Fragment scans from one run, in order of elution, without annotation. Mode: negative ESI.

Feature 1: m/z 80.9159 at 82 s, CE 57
strong (>30%): 80.916

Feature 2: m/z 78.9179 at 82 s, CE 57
strong (>30%): 78.918

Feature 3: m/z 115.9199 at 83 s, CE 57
strong (>30%): 99.925 115.920
medium (5-30%): 59.156 67.328 109.604

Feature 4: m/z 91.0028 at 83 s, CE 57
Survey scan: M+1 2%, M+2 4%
strong (>30%): 61.476 62.273 66.514 68.306 70.300

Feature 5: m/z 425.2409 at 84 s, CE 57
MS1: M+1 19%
strong (>30%): 68.080 118.122 384.365 425.243

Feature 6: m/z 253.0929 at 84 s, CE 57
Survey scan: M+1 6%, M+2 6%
strong (>30%): 63.017 76.885 80.916 83.947 119.029 172.991

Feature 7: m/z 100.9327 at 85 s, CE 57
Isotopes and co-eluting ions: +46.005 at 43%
strong (>30%): 61.229 85.406 96.941 100.933

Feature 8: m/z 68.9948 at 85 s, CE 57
strong (>30%): 68.995

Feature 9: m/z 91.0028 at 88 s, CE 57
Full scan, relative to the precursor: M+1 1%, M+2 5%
strong (>30%): 58.719 76.933

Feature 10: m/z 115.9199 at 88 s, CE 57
strong (>30%): 99.925 115.920
medium (5-30%): 102.878

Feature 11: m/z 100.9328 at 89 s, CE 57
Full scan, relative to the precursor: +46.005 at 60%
strong (>30%): 55.674 79.760 100.933

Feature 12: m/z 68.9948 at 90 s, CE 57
strong (>30%): 68.995
weak (<5%): 56.108

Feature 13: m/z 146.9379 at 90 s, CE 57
strong (>30%): 71.049 84.118 85.029 87.924 87.991 101.023 102.948 114.062

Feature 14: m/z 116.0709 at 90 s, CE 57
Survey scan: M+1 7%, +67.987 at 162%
strong (>30%): 99.925 116.071

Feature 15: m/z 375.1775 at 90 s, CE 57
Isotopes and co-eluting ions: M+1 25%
strong (>30%): 54.805 83.625 93.605 100.346 124.471 158.862 169.663 200.046 321.564

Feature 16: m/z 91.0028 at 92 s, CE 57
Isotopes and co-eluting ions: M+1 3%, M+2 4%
strong (>30%): 58.102 62.779 68.658 80.269

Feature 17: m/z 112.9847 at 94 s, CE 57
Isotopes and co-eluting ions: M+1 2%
strong (>30%): 68.995
weak (<5%): 112.984

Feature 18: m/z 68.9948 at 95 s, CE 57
strong (>30%): 68.995
weak (<5%): 56.945 63.721

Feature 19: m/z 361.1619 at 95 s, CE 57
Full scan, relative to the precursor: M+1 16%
strong (>30%): 65.025 221.998 241.120 330.696

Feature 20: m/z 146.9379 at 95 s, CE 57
strong (>30%): 68.995 71.049 75.023 85.028 87.924 100.103 101.023 102.948 125.961

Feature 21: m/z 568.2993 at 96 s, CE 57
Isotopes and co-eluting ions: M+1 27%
strong (>30%): 50.880 50.961 51.562 56.167 60.500 106.237 125.206 134.804 288.694 337.774

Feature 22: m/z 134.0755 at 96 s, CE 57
strong (>30%): 92.025 107.035
medium (5-30%): 65.014
weak (<5%): 68.024 107.013

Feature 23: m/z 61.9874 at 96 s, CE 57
strong (>30%): 61.987

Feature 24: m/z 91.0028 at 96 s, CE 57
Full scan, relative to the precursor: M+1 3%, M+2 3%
strong (>30%): 52.633 69.364

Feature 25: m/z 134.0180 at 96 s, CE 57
strong (>30%): 92.024 107.035
medium (5-30%): 65.014 134.015
weak (<5%): 68.024 107.013

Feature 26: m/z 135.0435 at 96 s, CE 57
strong (>30%): 93.028 107.036 108.039
medium (5-30%): 65.013 66.017 92.024 93.022 108.031
weak (<5%): 68.024 131.059

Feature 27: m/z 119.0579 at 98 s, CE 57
strong (>30%): 59.013
medium (5-30%): 73.028
weak (<5%): 101.024 116.840

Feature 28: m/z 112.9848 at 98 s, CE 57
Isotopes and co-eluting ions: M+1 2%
strong (>30%): 68.995
weak (<5%): 112.985

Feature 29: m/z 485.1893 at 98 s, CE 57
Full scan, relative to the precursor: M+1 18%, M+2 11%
strong (>30%): 197.128 241.119
medium (5-30%): 70.918 104.914 132.043 184.915 232.958 284.216 299.265 324.363

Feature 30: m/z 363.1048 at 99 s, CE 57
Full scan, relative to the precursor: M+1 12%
strong (>30%): 59.013 119.034
medium (5-30%): 243.061
weak (<5%): 316.876

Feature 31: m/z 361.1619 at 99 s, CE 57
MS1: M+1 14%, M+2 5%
strong (>30%): 55.996 69.036 77.938 84.013 154.851 160.986 192.079 241.119 310.734

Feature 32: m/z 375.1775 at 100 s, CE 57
strong (>30%): 133.050 152.907 237.816 241.120

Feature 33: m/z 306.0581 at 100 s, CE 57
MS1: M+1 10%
strong (>30%): 61.987
weak (<5%): 302.557

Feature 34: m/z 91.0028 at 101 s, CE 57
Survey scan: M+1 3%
strong (>30%): 55.934 56.888 61.049

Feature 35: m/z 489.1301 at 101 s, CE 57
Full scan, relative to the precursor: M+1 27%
strong (>30%): 245.060
medium (5-30%): 163.900 171.875 345.965

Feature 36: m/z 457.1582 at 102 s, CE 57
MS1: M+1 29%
strong (>30%): 169.097 213.088
medium (5-30%): 63.992 65.909

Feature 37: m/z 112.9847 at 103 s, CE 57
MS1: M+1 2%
strong (>30%): 68.995
weak (<5%): 112.985

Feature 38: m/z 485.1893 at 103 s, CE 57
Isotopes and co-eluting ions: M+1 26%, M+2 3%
strong (>30%): 197.129 241.120
medium (5-30%): 50.446 72.733 93.604 96.815 134.790 202.307

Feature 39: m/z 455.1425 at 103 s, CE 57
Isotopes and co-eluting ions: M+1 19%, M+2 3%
strong (>30%): 211.072
medium (5-30%): 50.993 73.965 93.997 103.098 143.883 144.818 167.082

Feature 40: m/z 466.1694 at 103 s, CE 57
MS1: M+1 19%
strong (>30%): 199.072
medium (5-30%): 92.042 127.050 155.082 381.286

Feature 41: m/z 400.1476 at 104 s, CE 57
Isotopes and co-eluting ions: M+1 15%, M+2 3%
strong (>30%): 133.050
medium (5-30%): 193.235 203.087 267.259 318.698 375.260

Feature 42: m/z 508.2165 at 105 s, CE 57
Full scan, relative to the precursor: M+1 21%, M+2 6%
strong (>30%): 52.407 68.637 87.958 241.119 459.760

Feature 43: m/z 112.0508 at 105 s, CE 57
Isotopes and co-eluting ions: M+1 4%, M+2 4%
strong (>30%): 112.051
weak (<5%): 69.358 72.480 104.943

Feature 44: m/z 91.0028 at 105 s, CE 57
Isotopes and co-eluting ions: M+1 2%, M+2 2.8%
strong (>30%): 57.179 64.049 74.521 74.568

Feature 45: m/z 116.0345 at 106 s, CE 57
strong (>30%): 99.925 116.034

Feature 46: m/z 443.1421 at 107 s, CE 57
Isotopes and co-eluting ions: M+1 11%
strong (>30%): 77.011 107.048 110.099 199.072 303.050

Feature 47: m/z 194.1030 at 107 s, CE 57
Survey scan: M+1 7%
strong (>30%): 57.332 58.632 59.646 80.964 92.133 125.252

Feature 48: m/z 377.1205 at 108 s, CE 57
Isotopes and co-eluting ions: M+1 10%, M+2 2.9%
strong (>30%): 133.050
medium (5-30%): 59.057 65.055 304.062

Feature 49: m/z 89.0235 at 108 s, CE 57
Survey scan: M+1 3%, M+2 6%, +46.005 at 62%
strong (>30%): 89.024
medium (5-30%): 67.543 83.689

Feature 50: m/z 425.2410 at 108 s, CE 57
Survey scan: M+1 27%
strong (>30%): 213.123 425.240
medium (5-30%): 132.882 209.869

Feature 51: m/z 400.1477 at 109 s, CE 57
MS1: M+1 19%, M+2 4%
strong (>30%): 121.068 133.050 281.111
medium (5-30%): 104.939 157.042 176.121 218.106

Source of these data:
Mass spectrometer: Thermo Q Exactive HF hybrid Orbitrap
Study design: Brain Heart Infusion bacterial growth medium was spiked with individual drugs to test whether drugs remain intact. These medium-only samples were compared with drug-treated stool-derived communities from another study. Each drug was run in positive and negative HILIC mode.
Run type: medium control
Treatment: Metoclopramidehydrochloride
Material: bacterial growth medium
Dose: 20 µM
Medium: Brain Heart Infusion
Dataset: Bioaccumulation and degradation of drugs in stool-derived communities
